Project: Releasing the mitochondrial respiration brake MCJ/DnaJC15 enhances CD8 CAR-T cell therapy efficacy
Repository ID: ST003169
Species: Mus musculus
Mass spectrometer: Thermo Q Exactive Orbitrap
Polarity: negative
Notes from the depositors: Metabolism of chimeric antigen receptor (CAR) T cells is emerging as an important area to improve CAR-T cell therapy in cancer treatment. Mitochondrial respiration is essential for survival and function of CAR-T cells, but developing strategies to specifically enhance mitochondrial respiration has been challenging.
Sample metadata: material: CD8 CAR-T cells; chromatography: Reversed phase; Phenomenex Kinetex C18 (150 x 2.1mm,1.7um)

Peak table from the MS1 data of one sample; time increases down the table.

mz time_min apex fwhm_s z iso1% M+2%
319.095 0.67 3.7e5 3 - - -
702.975 0.67 3.6e5 2 - - -
656.885 0.67 3.6e5 2 - - -
501.009 0.67 3.5e5 2 - - -
608.859 0.67 3.4e5 2 - - -
674.887 0.67 3.3e5 2 - - -
649.003 0.67 3.3e5 1 - - -
713.003 0.67 3.1e5 1 - - -
684.916 0.67 3.0e5 2 - - -
659.032 0.67 2.9e5 1 - - -
652.802 0.67 2.9e5 2 - - -
796.847 0.67 2.8e5 1 - - -
581.015 0.67 2.8e5 2 - - -
392.878 0.67 2.7e5 2 - - -
648.853 0.67 2.7e5 2 - - -
576.783 0.67 2.5e5 2 - - -
626.955 0.67 2.5e5 2 - - -
662.830 0.67 2.1e5 1 - - -
530.842 0.67 2.1e5 2 - - -
254.906 0.67 1.9e5 2 - - -
404.935 0.67 1.9e5 2 - - -
324.890 0.67 1.7e5 2 - - -
141.017 0.67 1.7e5 2 - - -
734.843 0.67 1.7e5 2 - - -
445.041 0.67 1.6e5 2 - - -
752.903 0.67 1.6e5 1 - - -
238.089 0.67 1.4e5 2 - - -
458.868 0.67 5.3e5 2 - - -
536.884 0.67 4.9e5 2 - - -
332.922 0.67 4.9e5 2 - - -
523.057 0.67 4.4e5 2 - - -
468.897 0.67 4.2e5 2 - - -
433.022 0.67 3.9e5 2 - - -
591.044 0.67 3.3e5 2 - - -
387.082 0.67 3.3e5 2 - - -
770.962 0.67 3.1e5 1 - - -
414.925 0.67 3.0e5 2 - - -
422.993 0.67 3.0e5 3 - - -
417.155 0.67 2.6e5 2 - - -
513.028 0.67 2.5e5 2 - - -
568.997 0.67 2.5e5 2 - - -
314.932 0.67 2.4e5 2 - - -
558.968 0.67 2.4e5 2 - - -
217.048 0.67 2.4e5 2 - - -
404.896 0.67 2.3e5 2 - - -
336.909 0.67 2.3e5 3 - - -
654.799 0.67 2.2e5 1 - - -
618.887 0.67 2.2e5 1 - - -
296.053 0.67 1.8e5 3 - - -
784.978 0.67 1.6e5 1 - - -
600.827 0.67 1.5e5 1 - - -
241.092 0.68 3.3e5 2 - - -
716.991 0.68 2.1e5 1 - - -
309.079 0.68 1.5e5 1 - - -
365.034 0.68 3.7e5 3 - - -
378.918 0.68 3.6e5 2 - - -
488.984 0.68 3.3e5 3 - - -
154.062 0.68 2.1e5 2 - - -
128.960 0.68 2.0e5 2 - - -
382.905 0.68 1.9e5 2 - - -
460.922 0.68 1.8e5 2 - - -
450.893 0.68 1.7e5 1 - - -
362.941 0.68 1.4e5 2 - - -
377.086 0.69 4.0e5 2 - - -
353.009 0.69 3.7e5 2 - - -
392.934 0.69 2.9e5 2 - - -
355.006 0.69 2.7e5 3 - - -
455.102 0.69 2.0e5 2 - - -
379.083 0.69 1.0e5 1 - - -
308.969 0.69 1.0e5 1 - - -
387.114 0.69 5.3e5 2 1 15 -
310.931 0.69 4.6e5 2 - - -
256.959 0.69 4.6e5 2 - - -
104.021 0.69 3.3e5 1 - - -
324.947 0.69 3.2e5 2 - - -
226.966 0.69 3.1e5 2 - - -
300.902 0.69 2.8e5 1 - - -
119.947 0.69 2.4e5 2 - - -
497.172 0.69 2.3e5 2 - - -
234.912 0.69 1.3e5 1 - - -
172.994 0.70 5.8e5 2 - - -
166.924 0.70 5.1e5 1 - - -
146.961 0.70 4.8e5 1 - - -
232.915 0.70 3.4e5 1 - - -
157.863 0.70 2.5e5 1 - - -
341.109 0.70 2.3e5 2 - - -
202.987 0.70 1.8e5 1 - - -
114.056 0.70 1.7e5 1 - - -
187.861 0.70 6.1e5 1 - - -
192.929 0.70 5.0e5 2 - - -
204.944 0.70 4.8e5 1 - - -
189.858 0.70 4.2e5 1 - - -
180.900 0.70 4.0e5 1 - - -
209.834 0.70 3.0e5 2 - - -
177.845 0.70 2.7e5 1 - - -
102.949 0.70 2.6e5 2 - - -
102.934 0.70 2.6e5 1 - - -
206.945 0.70 2.3e5 2 - - -
184.886 0.70 1.8e5 1 - - -
159.860 0.70 1.4e5 1 - - -
172.832 0.70 5.9e5 1 - - -
190.975 0.70 4.8e5 3 - - -
104.995 0.70 4.6e5 2 - - -
172.868 0.70 4.6e5 2 - - -
146.923 0.70 4.2e5 2 - - -
310.921 0.70 4.1e5 2 - - -
167.834 0.70 3.8e5 1 - - -
164.000 0.70 3.6e5 1 - - -
312.925 0.70 3.3e5 2 - - -
266.961 0.70 3.1e5 1 - - -
346.937 0.70 2.9e5 1 - - -
190.995 0.70 2.9e5 1 - - -
108.989 0.70 2.5e5 2 - - -
278.911 0.70 2.5e5 1 - - -
124.984 0.70 2.3e5 2 - - -
304.946 0.70 2.3e5 2 - - -
218.931 0.70 2.2e5 1 - - -
270.970 0.70 2.0e5 2 - - -
250.955 0.70 1.6e5 3 - - -
154.960 0.70 1.5e5 3 - - -
120.989 0.71 6.2e5 1 - - -
256.955 0.71 5.5e5 5 - - -
208.964 0.71 5.5e5 2 - - -
237.000 0.71 5.1e5 2 - - -
221.988 0.71 5.0e5 2 - - -
316.902 0.71 4.9e5 1 - - -
288.940 0.71 4.8e5 2 - - -
422.913 0.71 4.8e5 4 - - -
267.030 0.71 4.7e5 1 - - -
343.076 0.71 4.5e5 2 - - -
208.009 0.71 4.4e5 1 - - -
142.951 0.71 4.3e5 2 - - -
126.881 0.71 4.2e5 2 - - -
338.916 0.71 4.1e5 1 - - -
167.837 0.71 3.8e5 2 - - -
354.936 0.71 3.5e5 1 - - -
229.960 0.71 3.5e5 3 - - -
112.959 0.71 3.4e5 2 - - -
272.937 0.71 3.3e5 3 - - -
188.912 0.71 3.2e5 2 - - -
422.887 0.71 3.1e5 2 - - -
124.959 0.71 3.0e5 2 - - -
400.899 0.71 2.8e5 1 - - -
356.893 0.71 2.7e5 2 - - -
360.888 0.71 2.6e5 5 - - -
290.904 0.71 2.6e5 2 - - -
428.894 0.71 2.6e5 2 - - -
324.911 0.71 2.4e5 2 - - -
214.949 0.71 2.3e5 2 - - -
128.878 0.71 2.3e5 2 - - -
300.932 0.71 2.3e5 3 - - -
302.924 0.71 2.1e5 2 - - -
120.032 0.71 2.1e5 32 - - -
385.045 0.71 2.0e5 2 - - -
280.941 0.71 2.0e5 2 - - -
236.968 0.71 1.9e5 1 - - -
488.874 0.71 1.8e5 1 - - -
235.004 0.71 1.7e5 4 - - -
296.948 0.71 1.6e5 2 - - -
370.901 0.71 1.5e5 1 - - -
232.986 0.71 1.3e5 1 - - -
368.914 0.71 1.2e5 2 - - -
280.920 0.71 1.2e5 2 - - -
446.931 0.71 5.3e5 3 - - -
260.913 0.71 5.0e5 2 - - -
236.958 0.71 4.0e5 2 - - -
492.937 0.71 3.9e5 4 - - -
230.925 0.71 3.9e5 1 - - -
330.908 0.71 3.8e5 4 - - -
166.002 0.71 3.7e5 4 - - -
496.887 0.71 3.7e5 2 - - -
426.903 0.71 3.3e5 4 - - -
121.009 0.71 3.3e5 4 - - -
292.965 0.71 3.2e5 2 - - -
328.898 0.71 3.2e5 2 - - -
266.988 0.71 2.9e5 4 - - -
408.934 0.71 2.9e5 3 - - -
250.908 0.71 2.7e5 2 - - -
444.868 0.71 2.6e5 2 - - -
450.882 0.71 2.3e5 2 - - -
232.962 0.71 2.1e5 2 - - -
574.903 0.71 1.8e5 3 - - -
404.876 0.71 1.8e5 2 - - -
362.892 0.71 1.7e5 3 - - -
424.884 0.71 1.5e5 2 - - -
370.908 0.71 1.5e5 1 - - -
130.940 0.71 1.1e5 2 - - -
326.908 0.71 1.0e5 3 - - -
376.908 0.72 6.1e5 4 - - -
528.916 0.72 5.9e5 3 - - -
404.921 0.72 5.5e5 3 - - -
450.926 0.72 5.3e5 2 - - -
348.955 0.72 3.9e5 4 - - -
546.882 0.72 3.6e5 2 - - -
482.893 0.72 3.0e5 2 - - -
330.920 0.72 2.4e5 2 - - -
354.962 0.72 2.2e5 2 - - -
314.948 0.72 2.0e5 2 - - -
372.908 0.72 2.0e5 4 - - -
384.891 0.72 1.9e5 3 - - -
